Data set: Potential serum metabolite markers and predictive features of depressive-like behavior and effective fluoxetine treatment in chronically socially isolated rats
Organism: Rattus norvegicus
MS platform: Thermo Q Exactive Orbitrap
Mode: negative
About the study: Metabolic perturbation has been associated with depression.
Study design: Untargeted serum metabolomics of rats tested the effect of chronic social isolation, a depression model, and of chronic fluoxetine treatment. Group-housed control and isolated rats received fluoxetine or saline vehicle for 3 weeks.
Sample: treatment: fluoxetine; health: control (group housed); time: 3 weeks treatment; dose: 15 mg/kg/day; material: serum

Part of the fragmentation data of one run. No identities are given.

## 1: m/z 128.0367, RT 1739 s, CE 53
54.413	688
55.664	772
67.104	880
67.304	999
79.724	824
84.812	957
117.663	857
121.590	821

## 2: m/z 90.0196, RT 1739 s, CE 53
54.307	923
56.555	821
59.020	911
59.155	915
59.294	868
77.838	840
87.755	999

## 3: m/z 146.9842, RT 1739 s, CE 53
51.380	23
54.405	23
56.728	28
61.988	999
65.394	25
68.033	29
89.025	32
143.356	29

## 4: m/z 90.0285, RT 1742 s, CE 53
70.426	241
73.611	210
82.255	258
90.029	999

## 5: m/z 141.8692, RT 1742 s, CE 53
57.514	925
60.708	876
101.198	999
107.206	924

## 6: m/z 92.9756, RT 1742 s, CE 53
59.004	545
60.011	521
65.014	999

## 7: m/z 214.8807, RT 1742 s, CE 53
51.923	666
57.049	695
122.896	999
129.034	680

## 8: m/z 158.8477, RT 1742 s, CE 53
91.976	999
115.969	728
144.142	838
158.848	893

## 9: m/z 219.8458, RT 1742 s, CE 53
58.936	541
66.451	567
125.176	657
169.248	682
219.847	999

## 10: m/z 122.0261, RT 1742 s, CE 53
57.545	242
61.046	253
61.988	999
75.976	269

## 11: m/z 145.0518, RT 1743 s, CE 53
61.773	767
80.755	868
101.011	855
107.584	851
130.921	841
141.214	999

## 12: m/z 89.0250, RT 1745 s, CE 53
71.014	32
74.891	5
84.923	5
87.009	12
89.025	999

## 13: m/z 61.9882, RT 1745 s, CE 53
61.988	999

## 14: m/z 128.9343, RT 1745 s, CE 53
59.380	384
67.396	407
71.680	390
73.384	374
76.378	430
84.944	999
88.564	497
91.976	572
124.430	410

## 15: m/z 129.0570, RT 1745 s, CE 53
73.838	874
76.274	913
109.080	932
114.224	999

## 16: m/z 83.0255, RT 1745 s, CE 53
68.585	372
73.867	368
75.744	338
79.195	411
83.025	999

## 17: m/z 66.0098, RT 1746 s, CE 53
50.829	49
55.027	45
56.134	46
58.456	49
66.010	999

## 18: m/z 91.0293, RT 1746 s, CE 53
71.497	746
75.893	699
91.029	999

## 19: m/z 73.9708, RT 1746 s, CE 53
55.021	876
58.178	916
66.423	999
69.108	839

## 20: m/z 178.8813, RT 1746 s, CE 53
50.430	351
57.975	999
128.695	321
145.840	396
155.642	435

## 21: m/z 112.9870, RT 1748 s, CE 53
68.996	999
70.128	67
74.436	70

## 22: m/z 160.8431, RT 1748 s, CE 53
70.797	71
71.558	73
75.154	74
88.755	75
127.357	96
139.293	96
160.843	999

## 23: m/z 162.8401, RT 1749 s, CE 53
53.354	66
53.701	66
64.735	70
74.478	69
85.669	91
110.129	88
133.562	108
157.764	79
162.840	999

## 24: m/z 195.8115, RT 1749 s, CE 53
63.217	48
70.579	52
85.822	51
160.843	999
180.019	49
195.812	350

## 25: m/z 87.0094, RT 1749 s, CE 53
64.774	749
80.460	871
87.009	999

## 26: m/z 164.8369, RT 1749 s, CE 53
77.881	291
91.973	325
149.861	337
164.837	999

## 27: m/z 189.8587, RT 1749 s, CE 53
60.919	168
61.988	873
108.998	209
119.902	195
143.866	999
161.877	401

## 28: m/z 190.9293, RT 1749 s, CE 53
52.053	732
54.952	805
57.018	796
61.760	830
69.372	842
71.768	853
91.387	999
187.406	976

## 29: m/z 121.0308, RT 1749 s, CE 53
54.300	458
76.922	503
86.905	600
121.031	999

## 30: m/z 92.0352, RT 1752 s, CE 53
50.105	114
51.374	109
52.353	125
55.391	122
67.793	123
92.035	999

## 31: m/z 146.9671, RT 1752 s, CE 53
51.266	20
57.271	25
61.988	999
62.446	22
85.979	23
89.025	35
130.795	27

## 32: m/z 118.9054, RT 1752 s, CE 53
62.117	796
62.682	862
71.703	860
88.319	999
90.246	938
96.885	803
97.018	788

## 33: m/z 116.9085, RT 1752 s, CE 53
50.086	127
52.150	124
57.097	128
64.856	139
73.364	139
87.598	161
99.927	999

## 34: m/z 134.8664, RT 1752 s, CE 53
53.066	154
63.326	139
112.776	171
134.867	999

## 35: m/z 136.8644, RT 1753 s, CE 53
68.109	728
82.084	999
92.183	882
93.035	813

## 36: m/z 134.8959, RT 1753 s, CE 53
51.885	786
53.332	887
67.448	772
82.791	921
89.017	790
134.896	999

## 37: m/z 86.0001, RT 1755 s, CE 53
53.613	211
70.078	218
86.000	999

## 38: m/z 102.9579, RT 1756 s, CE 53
61.776	865
73.637	860
86.615	999
87.734	935

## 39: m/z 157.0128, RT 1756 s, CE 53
52.085	441
56.304	506
56.926	440
64.638	506
67.922	495
68.104	515
76.539	532
89.025	999

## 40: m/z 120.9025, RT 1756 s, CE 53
51.763	788
55.720	776
83.491	999
100.243	893

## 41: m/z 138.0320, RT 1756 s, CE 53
55.108	691
72.770	772
95.518	751
99.760	851
113.125	865
115.286	999

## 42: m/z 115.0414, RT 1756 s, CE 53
51.502	911
52.359	697
53.432	643
87.678	999

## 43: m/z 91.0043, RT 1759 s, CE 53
54.247	880
73.532	979
79.985	962
84.464	941
87.685	999

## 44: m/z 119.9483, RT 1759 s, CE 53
52.285	55
61.988	999
72.791	57

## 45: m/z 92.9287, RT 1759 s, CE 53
53.599	654
53.861	681
63.284	672
63.289	692
83.405	703
92.929	999

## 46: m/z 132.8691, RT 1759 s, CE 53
51.913	169
66.807	220
75.240	203
81.442	183
93.587	189
95.311	206
115.005	213
127.400	229
132.869	999

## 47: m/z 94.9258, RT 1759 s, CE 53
51.066	658
62.469	811
67.233	810
70.905	904
92.315	999

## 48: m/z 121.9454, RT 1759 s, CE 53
61.988	999
68.421	130
68.810	142
79.638	127
89.030	155
92.581	142
106.016	181

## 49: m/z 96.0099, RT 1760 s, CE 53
53.188	602
60.154	617
64.660	729
68.014	999
91.213	772

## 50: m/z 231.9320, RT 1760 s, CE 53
82.054	880
137.149	867
159.963	999
205.072	989

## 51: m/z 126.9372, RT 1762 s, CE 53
56.454	259
81.012	279
82.508	270
82.947	999

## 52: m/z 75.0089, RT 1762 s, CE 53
62.720	282
75.009	999

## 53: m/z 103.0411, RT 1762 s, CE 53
51.265	999
79.756	822
94.343	843
98.068	859

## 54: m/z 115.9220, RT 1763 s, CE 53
54.888	705
63.992	806
91.976	878
93.983	999

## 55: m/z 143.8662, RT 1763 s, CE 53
52.307	902
56.424	890
62.083	900
66.984	976
73.379	951
74.568	924
106.466	999
109.059	992

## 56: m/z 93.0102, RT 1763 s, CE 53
62.878	581
66.236	568
67.800	573
68.430	646
93.010	999

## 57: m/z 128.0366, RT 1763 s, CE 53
51.165	713
54.365	707
56.991	854
63.334	853
89.826	849
90.497	864
93.915	922
107.151	759
125.466	999

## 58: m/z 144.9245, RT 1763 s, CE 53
50.153	743
57.419	797
60.373	701
75.202	869
78.496	803
92.555	972
105.622	999
128.650	951

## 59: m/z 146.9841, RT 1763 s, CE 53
56.050	21
61.988	999
85.998	28
89.025	26
105.967	25

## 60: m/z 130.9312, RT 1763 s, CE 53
57.125	811
66.654	835
68.847	940
70.472	875
71.276	999
93.014	918
117.475	846
